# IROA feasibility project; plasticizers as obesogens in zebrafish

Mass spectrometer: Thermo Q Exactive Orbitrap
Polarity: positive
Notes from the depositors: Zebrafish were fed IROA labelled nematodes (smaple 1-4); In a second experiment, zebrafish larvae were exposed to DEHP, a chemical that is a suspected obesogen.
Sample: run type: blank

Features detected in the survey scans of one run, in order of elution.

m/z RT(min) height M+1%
193.122 13.15 1.8e4 -
339.153 13.15 1.7e4 -
293.174 13.16 1.6e4 -
485.387 13.16 1.6e4 -
312.215 13.16 3.1e4 -
484.382 13.17 6.7e4 -
267.194 13.17 2.6e4 -
309.283 13.18 4.1e4 -
259.167 13.18 2.9e4 -
336.309 13.18 2.3e4 -
286.309 13.19 2.6e4 -
89.507 13.19 6.6e4 -
163.075 13.20 5.6e4 -
373.256 13.20 3.2e4 -
102.063 13.20 2.4e4 -
172.557 13.20 2.0e4 -
105.033 13.20 4.0e4 -
118.065 13.20 1.6e4 -
221.117 13.21 4.6e4 18
79.018 13.21 1.0e5 -
440.358 13.21 9.4e4 29
89.506 13.21 5.8e4 -
445.312 13.21 2.3e4 -
423.330 13.21 2.0e4 -
253.179 13.22 6.3e4 20
84.058 13.22 2.4e4 -
247.226 13.24 1.1e5 -
200.172 13.24 1.6e4 -
89.506 13.24 6.0e4 -
264.253 13.24 3.8e4 -
149.059 13.25 7.0e4 -
107.049 13.25 6.8e4 -
200.101 13.25 3.2e4 -
358.169 13.25 2.5e4 -
167.070 13.25 2.0e4 -
98.096 13.25 1.6e4 -
205.122 13.25 7.3e4 15
323.159 13.25 3.3e4 -
270.211 13.25 2.6e4 -
230.248 13.25 1.9e4 -
248.230 13.25 1.6e4 -
115.075 13.26 3.3e4 -
396.332 13.27 1.3e5 25
401.288 13.27 4.5e4 29
379.303 13.27 3.0e4 -
714.537 13.28 3.4e4 43
193.122 13.28 3.0e4 -
315.252 13.28 2.9e4 -
270.314 13.28 2.2e4 -
297.242 13.29 3.4e4 -
337.235 13.29 1.6e4 -
281.172 13.29 1.6e4 -
259.189 13.29 6.8e4 18
147.065 13.29 3.1e4 -
129.055 13.29 3.1e4 -
83.056 13.29 1.5e4 -
89.506 13.31 6.2e4 -
322.271 13.31 3.4e4 -
315.194 13.31 3.5e4 25
183.137 13.31 2.2e4 -
79.018 13.32 1.0e5 -
267.172 13.32 3.1e4 -
357.261 13.32 6.8e4 -
255.232 13.32 3.8e4 -
335.279 13.33 7.8e4 23
129.070 13.35 4.9e4 -
484.382 13.35 1.7e4 -
221.117 13.35 1.0e5 15
193.122 13.35 2.8e4 18
383.165 13.36 9.2e4 -
89.506 13.36 5.9e4 -
163.075 13.36 3.3e4 -
79.018 13.37 9.3e4 -
378.213 13.37 2.9e4 -
291.252 13.37 1.2e5 15
384.171 13.37 1.9e4 -
313.233 13.38 1.3e5 20
322.271 13.38 3.3e4 -
300.290 13.38 1.8e4 -
282.279 13.38 2.7e4 22
336.309 13.39 1.5e4 -
89.506 13.39 6.4e4 -
90.507 13.39 4.2e4 -
289.154 13.39 4.2e4 -
90.977 13.40 8.4e4 -
149.059 13.40 7.1e4 11
440.358 13.40 3.6e4 28
281.174 13.40 1.8e4 -
118.065 13.40 1.6e4 -
178.568 13.40 8.7e4 24
121.028 13.40 2.9e4 -
151.097 13.40 1.6e4 -
84.058 13.41 2.9e4 -
200.201 13.45 1.1e5 11
396.332 13.46 1.2e5 20
85.076 13.46 5.2e4 -
401.288 13.46 3.7e4 35
379.303 13.46 3.1e4 23
123.117 13.46 1.7e4 -
378.213 13.47 3.3e4 -
215.163 13.47 3.2e4 -
127.111 13.47 3.1e4 -
89.506 13.47 5.6e4 -
322.271 13.47 3.3e4 -
454.374 13.47 2.1e4 31
383.166 13.47 2.1e4 -
182.190 13.48 4.7e4 16
282.279 13.48 2.5e4 -
247.226 13.48 8.6e4 16
264.253 13.48 3.2e4 12
277.178 13.48 1.6e4 -
85.101 13.49 3.4e4 -
107.070 13.50 3.0e4 -
155.143 13.50 1.9e4 -
79.018 13.51 8.5e4 -
82.022 13.51 3.4e4 -
255.232 13.51 2.0e4 -
372.345 13.51 1.9e4 -
185.153 13.51 1.1e5 13
249.184 13.51 8.7e4 15
167.142 13.51 5.7e4 -
89.506 13.51 5.2e4 -
211.169 13.51 3.6e4 -
394.327 13.51 2.5e4 -
101.060 13.52 2.2e4 -
181.064 13.52 4.0e4 -
772.580 13.52 2.9e4 47
377.207 13.52 2.7e4 -
355.223 13.53 5.2e4 17
410.348 13.53 2.9e4 -
380.335 13.53 2.4e4 -
70.013 13.53 8.4e4 -
89.506 13.53 4.7e4 -
102.008 13.53 1.6e4 -
83.040 13.54 1.8e4 -
323.122 13.55 1.7e4 -
301.141 13.55 2.1e4 -
79.018 13.56 9.5e4 -
221.117 13.56 1.7e4 -
155.070 13.57 6.6e4 -
165.054 13.57 1.6e4 -
89.506 13.57 5.1e4 -
183.065 13.57 1.7e4 -
332.148 13.58 3.1e4 -
151.096 13.58 2.6e4 -
336.309 13.58 5.9e4 19
315.122 13.58 4.3e4 23
322.293 13.58 3.4e4 -
149.059 13.59 1.2e5 10
229.143 13.59 6.7e4 -
282.279 13.59 6.7e4 22
251.124 13.59 3.6e4 -
300.289 13.59 3.0e4 -
322.271 13.59 8.4e4 18
251.163 13.59 1.7e4 -
366.320 13.59 4.0e4 21
454.374 13.59 2.0e4 -
349.294 13.59 1.7e4 -
371.277 13.59 1.7e4 -
428.890 13.59 1.6e4 -
89.506 13.60 5.6e4 -
430.887 13.60 2.7e4 -
432.885 13.60 2.1e4 -
181.159 13.61 3.9e4 -
83.056 13.61 1.9e4 -
231.138 13.61 2.1e4 -
309.205 13.61 1.9e4 -
89.506 13.62 4.7e4 -
239.615 13.62 2.8e4 -
457.301 13.62 8.1e4 21
437.204 13.62 7.1e4 -
97.076 13.62 5.7e4 -
430.292 13.62 5.0e4 21
499.314 13.62 4.3e4 24
299.161 13.62 1.8e4 -
271.227 13.63 6.3e4 22
82.022 13.63 3.0e4 -
275.221 13.63 2.2e4 -
257.210 13.63 1.6e4 -
255.232 13.64 2.2e4 -
83.041 13.64 2.1e4 -
132.531 13.65 2.8e4 -
82.022 13.65 2.5e4 -
327.251 13.66 2.7e4 -
264.253 13.66 1.1e5 17
305.267 13.66 2.2e4 -
107.070 13.67 3.6e4 -
292.283 13.67 2.0e4 -
153.127 13.68 3.7e4 -
117.070 13.68 3.4e4 -
346.332 13.69 2.7e4 29
89.506 13.70 5.1e4 -
90.507 13.70 3.8e4 -
159.138 13.70 3.6e4 -
251.128 13.70 5.4e4 19
170.096 13.70 3.7e4 -
177.054 13.70 2.9e4 -
273.109 13.70 2.6e4 -
434.179 13.70 1.6e4 -
437.193 13.71 1.8e4 -
293.209 13.72 1.8e4 -
300.289 13.72 1.8e4 -
394.327 13.72 1.8e4 -
322.271 13.72 6.8e4 22
282.279 13.72 6.4e4 24
371.277 13.72 1.6e4 -
401.113 13.73 1.6e4 -
265.215 13.73 3.5e4 -
287.198 13.73 2.3e4 -
211.206 13.74 4.5e4 18
178.111 13.74 2.7e4 -
397.292 13.74 2.3e4 -
240.232 13.74 9.0e4 18
271.227 13.74 5.4e4 19
357.299 13.74 2.7e4 -
89.506 13.75 4.9e4 -
263.163 13.75 2.0e4 -
238.253 13.75 1.8e4 -
83.056 13.76 2.4e4 -
117.070 13.78 4.5e4 -
338.229 13.78 2.5e4 -
255.232 13.78 4.0e4 -
297.242 13.78 2.5e4 -
257.190 13.78 1.8e4 -
90.507 13.79 3.2e4 -
319.223 13.79 2.0e4 -
214.216 13.79 1.8e4 -
325.143 13.80 1.2e5 27
363.099 13.80 2.5e4 -
297.110 13.80 1.5e4 -
370.201 13.80 9.5e4 22
197.095 13.80 8.1e4 22
90.507 13.80 3.6e4 -
356.184 13.80 3.4e4 -
82.022 13.81 2.3e4 -
267.195 13.81 3.6e4 -
79.018 13.81 6.7e4 -
89.506 13.81 5.3e4 -
294.206 13.81 1.5e4 -
221.117 13.82 6.6e4 20
277.178 13.82 4.2e4 -
258.242 13.83 3.3e4 -
410.348 13.83 1.8e4 -
219.174 13.84 7.5e4 20
260.199 13.84 4.6e4 16
125.060 13.84 4.0e4 -
237.184 13.85 4.8e4 -
163.111 13.85 3.0e4 -
210.167 13.86 2.3e4 -
444.331 13.86 2.2e4 46
90.507 13.87 3.3e4 -
397.291 13.88 1.6e4 -
193.158 13.89 3.6e4 -
357.299 13.89 2.3e4 -
82.022 13.89 1.9e4 -
90.507 13.90 3.2e4 -
234.545 13.90 3.0e4 37
429.064 13.90 1.8e4 -
445.254 13.91 1.1e5 24
167.055 13.91 8.9e4 -
427.068 13.91 7.1e4 -
406.139 13.91 6.8e4 36
420.154 13.91 5.2e4 -
108.518 13.91 2.6e4 -
428.065 13.91 2.3e4 -
224.063 13.91 2.0e4 -
223.063 13.91 1.2e5 -
190.071 13.91 8.6e4 -
149.045 13.91 6.9e4 -
405.262 13.91 6.1e4 27
355.068 13.91 2.7e4 36
266.150 13.91 4.2e4 -
281.247 13.91 3.1e4 21
400.306 13.91 2.4e4 -
321.239 13.92 3.0e4 -
315.252 13.92 2.5e4 -
299.256 13.92 2.4e4 -
421.158 13.92 1.7e4 -
221.153 13.92 3.2e4 -
498.400 13.92 1.9e4 -
271.227 13.93 4.2e4 20
235.168 13.93 3.0e4 -
243.135 13.93 2.7e4 -
245.174 13.94 1.8e4 -
79.018 13.94 5.7e4 -
84.058 13.95 3.9e4 -
366.320 13.95 2.7e4 -
231.138 13.95 1.9e4 -
255.232 13.97 6.4e4 18
305.267 13.97 5.3e4 -
83.040 13.97 2.5e4 -
79.018 13.97 5.9e4 -
322.293 13.98 7.0e4 22
327.251 13.98 6.2e4 20
89.506 13.98 5.0e4 -
237.184 13.98 4.9e4 15
272.257 13.98 3.8e4 19
223.169 13.98 1.6e4 -
702.212 13.98 6.5e4 -
356.279 13.98 2.1e4 -
361.234 13.98 1.7e4 -
258.242 13.99 3.1e4 12
454.373 13.99 2.7e4 -
123.049 13.99 3.9e4 -
89.506 14.00 4.2e4 -
79.018 14.00 5.2e4 -
225.221 14.00 4.2e4 -
211.111 14.00 1.7e4 -
342.169 14.01 2.3e4 -
279.102 14.01 1.9e4 -
84.058 14.01 3.8e4 -
704.208 14.01 2.9e4 -
83.081 14.01 2.5e4 -
709.168 14.02 2.6e4 -
293.174 14.02 2.5e4 -
263.197 14.02 2.1e4 -
90.507 14.03 3.3e4 -
705.209 14.03 1.7e4 -
271.227 14.03 4.8e4 23
707.166 14.04 4.8e4 67
191.085 14.05 1.9e4 -
704.215 14.06 3.3e4 -
393.319 14.06 1.9e4 -
410.348 14.06 7.6e4 24
317.209 14.06 2.8e4 -
70.013 14.07 4.8e4 -
197.153 14.07 3.5e4 -
415.302 14.07 2.9e4 25
79.018 14.07 4.8e4 -
85.076 14.07 3.7e4 -
153.090 14.08 1.3e5 9
229.085 14.08 3.0e4 -
83.056 14.08 2.7e4 -
434.466 14.08 1.6e4 -
703.215 14.08 4.5e4 -
89.506 14.08 4.2e4 -
169.159 14.08 2.0e4 -
327.076 14.09 5.8e4 24
200.201 14.09 1.8e4 -
83.041 14.10 2.4e4 -
207.174 14.11 3.2e4 -
634.451 14.11 2.0e4 -
89.506 14.12 4.0e4 -
365.152 14.12 2.4e4 -
434.465 14.12 1.8e4 -
258.279 14.12 2.7e4 -
335.217 14.13 2.7e4 -
295.226 14.13 4.3e4 19
261.242 14.14 1.0e5 18
142.948 14.14 2.6e4 -
278.269 14.14 2.2e4 -
349.294 14.14 1.1e5 19
371.277 14.14 8.7e4 24
300.289 14.14 5.3e4 21
121.086 14.14 2.6e4 -
90.507 14.15 3.6e4 -
89.506 14.16 4.2e4 -
385.201 14.16 4.0e4 -
83.056 14.16 2.5e4 -
325.236 14.16 2.0e4 -
83.040 14.17 3.4e4 -
271.227 14.17 3.0e4 -
199.169 14.18 8.9e4 14
181.159 14.18 3.6e4 -
316.319 14.18 7.0e4 22
256.263 14.18 3.4e4 -
272.294 14.18 2.7e4 -
590.427 14.18 2.3e4 41
267.232 14.18 1.8e4 -
85.076 14.19 3.0e4 -
265.178 14.19 1.8e4 -
262.143 14.20 3.7e4 -
83.080 14.20 3.4e4 -
165.054 14.20 2.5e4 -
255.232 14.20 8.9e4 16
337.211 14.20 8.7e4 17
320.220 14.20 5.5e4 21
79.018 14.20 4.6e4 -
219.606 14.20 4.3e4 29
181.086 14.20 4.0e4 -
163.075 14.20 3.9e4 -
340.188 14.20 3.9e4 23
82.022 14.20 2.2e4 -
121.065 14.20 2.1e4 -
199.093 14.20 1.8e4 -
237.221 14.20 1.7e4 -
365.195 14.20 1.6e4 -
306.205 14.21 8.3e4 24
335.234 14.21 7.8e4 18
336.215 14.21 7.1e4 -
175.112 14.21 3.9e4 -
208.099 14.21 2.5e4 -
364.247 14.21 1.8e4 -
89.506 14.22 4.1e4 -
198.601 14.22 2.2e4 -
213.185 14.22 6.1e4 18
90.507 14.22 3.3e4 -
207.174 14.22 3.2e4 -
350.326 14.22 1.9e4 -
285.242 14.23 1.6e4 -
